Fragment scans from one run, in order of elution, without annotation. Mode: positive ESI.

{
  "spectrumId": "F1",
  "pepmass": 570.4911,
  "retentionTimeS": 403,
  "peak_list": {"133.084": 14,"177.109": 15,"183.212": 19,"221.139": 13,"271.262": 22,"371.225": 58,"372.241": 15,"553.431": 100,"554.433": 39,"555.437": 15}
}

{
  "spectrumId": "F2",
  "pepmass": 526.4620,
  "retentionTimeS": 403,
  "peak_list": {"113.132": 10,"133.086": 10,"175.102": 10,"221.135": 15,"327.200": 59,"328.200": 16,"436.773": 10,"509.406": 100,"510.407": 42,"511.426": 13}
}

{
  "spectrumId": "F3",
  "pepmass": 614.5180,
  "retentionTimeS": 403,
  "peak_list": {"133.086": 19,"177.114": 16,"222.141": 10,"337.106": 10,"371.227": 13,"415.251": 30,"416.257": 12,"597.459": 100,"598.458": 62,"599.463": 15}
}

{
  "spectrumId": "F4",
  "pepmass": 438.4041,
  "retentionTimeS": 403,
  "peak_list": {"101.085": 8,"133.084": 18,"177.113": 20,"239.149": 78,"240.155": 33,"377.321": 8,"421.188": 7,"421.353": 100,"422.355": 15,"423.364": 17}
}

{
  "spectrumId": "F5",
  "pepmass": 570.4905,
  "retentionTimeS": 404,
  "peak_list": {"133.086": 14,"177.113": 27,"183.209": 11,"221.146": 8,"265.163": 13,"267.159": 9,"371.228": 49,"372.232": 17,"553.431": 100,"554.433": 47}
}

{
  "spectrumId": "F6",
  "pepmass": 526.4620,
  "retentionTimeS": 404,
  "peak_list": {"133.084": 12,"177.110": 22,"221.138": 14,"271.263": 13,"283.180": 21,"327.200": 78,"328.210": 26,"509.404": 100,"510.408": 28,"511.410": 10}
}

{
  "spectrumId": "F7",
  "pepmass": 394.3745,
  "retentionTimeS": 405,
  "peak_list": {"118.837": 11,"134.087": 10,"149.022": 12,"177.110": 12,"183.214": 9,"195.122": 100,"306.121": 20,"377.326": 100,"378.332": 39,"379.329": 13}
}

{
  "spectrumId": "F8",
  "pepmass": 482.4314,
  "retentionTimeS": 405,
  "peak_list": {"133.085": 18,"134.087": 13,"177.110": 11,"195.120": 13,"283.176": 97,"284.177": 13,"399.312": 15,"465.378": 100,"466.385": 43,"467.390": 12}
}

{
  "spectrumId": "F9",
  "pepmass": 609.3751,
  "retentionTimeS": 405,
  "peak_list": {"133.082": 48,"211.126": 47,"263.160": 50,"283.265": 59,"284.266": 92,"310.792": 47,"353.214": 48,"415.257": 55,"597.466": 100,"607.330": 80}
}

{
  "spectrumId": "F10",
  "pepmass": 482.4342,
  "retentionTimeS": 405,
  "peak_list": {"117.088": 7,"133.085": 25,"177.111": 29,"183.212": 12,"221.136": 10,"271.263": 10,"283.175": 74,"284.179": 19,"465.378": 100,"466.380": 34}
}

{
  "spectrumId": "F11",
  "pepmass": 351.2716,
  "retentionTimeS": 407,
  "peak_list": {"113.137": 8,"133.086": 13,"135.113": 7,"151.096": 100,"152.101": 11,"311.192": 9,"333.298": 17,"334.301": 14,"348.741": 13,"349.258": 14}
}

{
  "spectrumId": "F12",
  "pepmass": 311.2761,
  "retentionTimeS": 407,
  "peak_list": {"109.100": 24,"125.098": 23,"135.114": 37,"138.136": 27,"149.132": 27,"219.208": 29,"226.128": 24,"237.221": 100,"239.222": 26,"277.214": 52}
}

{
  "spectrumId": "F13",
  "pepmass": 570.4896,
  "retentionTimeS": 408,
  "peak_list": {"133.085": 25,"177.114": 27,"183.211": 20,"221.140": 20,"315.287": 40,"353.227": 17,"371.228": 58,"553.431": 100,"554.434": 54,"555.443": 16}
}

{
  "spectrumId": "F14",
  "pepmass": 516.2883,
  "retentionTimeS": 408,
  "peak_list": {"105.033": 15,"123.047": 4,"177.092": 100,"178.095": 13,"377.190": 16,"378.199": 9,"397.264": 4,"505.859": 4,"513.359": 4}
}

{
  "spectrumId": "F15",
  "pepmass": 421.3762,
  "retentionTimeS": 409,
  "peak_list": {"129.017": 25,"133.085": 55,"185.080": 53,"213.078": 49,"217.034": 56,"239.147": 62,"259.155": 100,"273.099": 31,"329.160": 43,"361.221": 36}
}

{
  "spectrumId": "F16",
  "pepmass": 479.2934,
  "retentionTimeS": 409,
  "peak_list": {"177.113": 17,"223.204": 9,"265.160": 11,"271.268": 10,"283.174": 58,"284.185": 10,"399.308": 100,"400.311": 26,"401.309": 12,"465.376": 85}
}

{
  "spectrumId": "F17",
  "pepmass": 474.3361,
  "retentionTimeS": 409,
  "peak_list": {"181.125": 6,"195.124": 23,"209.152": 6,"217.195": 6,"232.138": 6,"315.180": 6,"376.138": 6,"377.328": 100,"378.330": 27,"394.354": 13}
}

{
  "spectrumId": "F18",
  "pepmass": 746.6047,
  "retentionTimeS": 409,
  "peak_list": {"111.114": 23,"133.087": 59,"173.156": 26,"177.114": 33,"231.121": 27,"641.699": 27,"691.063": 23,"729.539": 100,"730.547": 33,"739.977": 32}
}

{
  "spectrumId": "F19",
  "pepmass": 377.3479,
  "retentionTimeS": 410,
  "peak_list": {"107.067": 12,"111.116": 8,"133.087": 33,"151.095": 12,"161.128": 8,"177.110": 11,"190.955": 7,"195.123": 100,"196.125": 12,"281.243": 12}
}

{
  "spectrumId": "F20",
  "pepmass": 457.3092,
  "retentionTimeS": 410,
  "peak_list": {"107.067": 10,"195.124": 17,"251.170": 10,"277.141": 11,"339.307": 8,"377.326": 100,"378.331": 10,"395.179": 8,"419.256": 9,"439.343": 12}
}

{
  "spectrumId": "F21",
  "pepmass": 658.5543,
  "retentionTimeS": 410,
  "peak_list": {"133.084": 16,"177.117": 20,"221.139": 14,"271.264": 16,"331.193": 28,"460.282": 12,"597.458": 13,"641.485": 100,"642.484": 34,"643.495": 21}
}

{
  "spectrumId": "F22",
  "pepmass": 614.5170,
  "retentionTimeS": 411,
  "peak_list": {"133.085": 15,"161.116": 16,"177.111": 30,"183.214": 16,"265.166": 9,"315.288": 15,"415.254": 39,"416.261": 12,"597.459": 100,"598.460": 33}
}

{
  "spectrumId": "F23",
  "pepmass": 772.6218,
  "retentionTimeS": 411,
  "peak_list": {"95.086": 37,"115.076": 33,"157.124": 100,"215.169": 46,"216.166": 51,"283.269": 56,"331.256": 57,"588.228": 34,"763.971": 36,"764.481": 34}
}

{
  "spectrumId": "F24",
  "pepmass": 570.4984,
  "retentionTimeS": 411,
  "peak_list": {"133.086": 15,"134.088": 9,"175.094": 10,"177.111": 13,"283.173": 8,"371.228": 47,"372.234": 8,"553.431": 100,"554.438": 25,"555.436": 8}
}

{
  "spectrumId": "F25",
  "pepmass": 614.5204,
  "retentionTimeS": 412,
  "peak_list": {"133.083": 21,"141.112": 14,"177.112": 16,"315.299": 12,"316.286": 16,"415.257": 38,"416.255": 11,"534.336": 11,"597.456": 100,"598.463": 24}
}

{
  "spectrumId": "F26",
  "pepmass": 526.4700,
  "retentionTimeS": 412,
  "peak_list": {"133.087": 17,"177.113": 15,"221.136": 11,"265.163": 7,"315.290": 8,"327.199": 78,"328.205": 25,"399.307": 11,"509.404": 100,"510.407": 37}
}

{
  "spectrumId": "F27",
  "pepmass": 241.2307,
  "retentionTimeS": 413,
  "peak_list": {"121.102": 38,"125.095": 23,"135.117": 48,"139.111": 45,"149.132": 53,"153.125": 23,"167.141": 27,"205.194": 100,"206.198": 25,"223.205": 43}
}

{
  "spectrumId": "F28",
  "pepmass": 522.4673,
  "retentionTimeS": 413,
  "peak_list": {"145.123": 100,"146.126": 12,"177.114": 10,"217.180": 20,"271.266": 11,"289.233": 16,"327.200": 21,"443.331": 18,"505.416": 12,"509.405": 56}
}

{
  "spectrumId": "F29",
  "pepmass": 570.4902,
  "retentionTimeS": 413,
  "peak_list": {"133.086": 24,"177.111": 12,"221.134": 11,"265.162": 10,"329.231": 9,"371.226": 32,"372.239": 13,"443.328": 11,"553.428": 100,"554.435": 36}
}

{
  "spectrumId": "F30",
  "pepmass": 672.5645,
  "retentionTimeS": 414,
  "peak_list": {"115.110": 39,"159.137": 29,"173.155": 100,"231.196": 98,"289.237": 55,"331.184": 34,"347.279": 36,"425.319": 23,"655.496": 56,"656.502": 36}
}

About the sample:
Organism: Homo sapiens
MS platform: maXis
Preparation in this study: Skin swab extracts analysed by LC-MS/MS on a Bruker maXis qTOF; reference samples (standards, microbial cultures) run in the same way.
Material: skin swab
Data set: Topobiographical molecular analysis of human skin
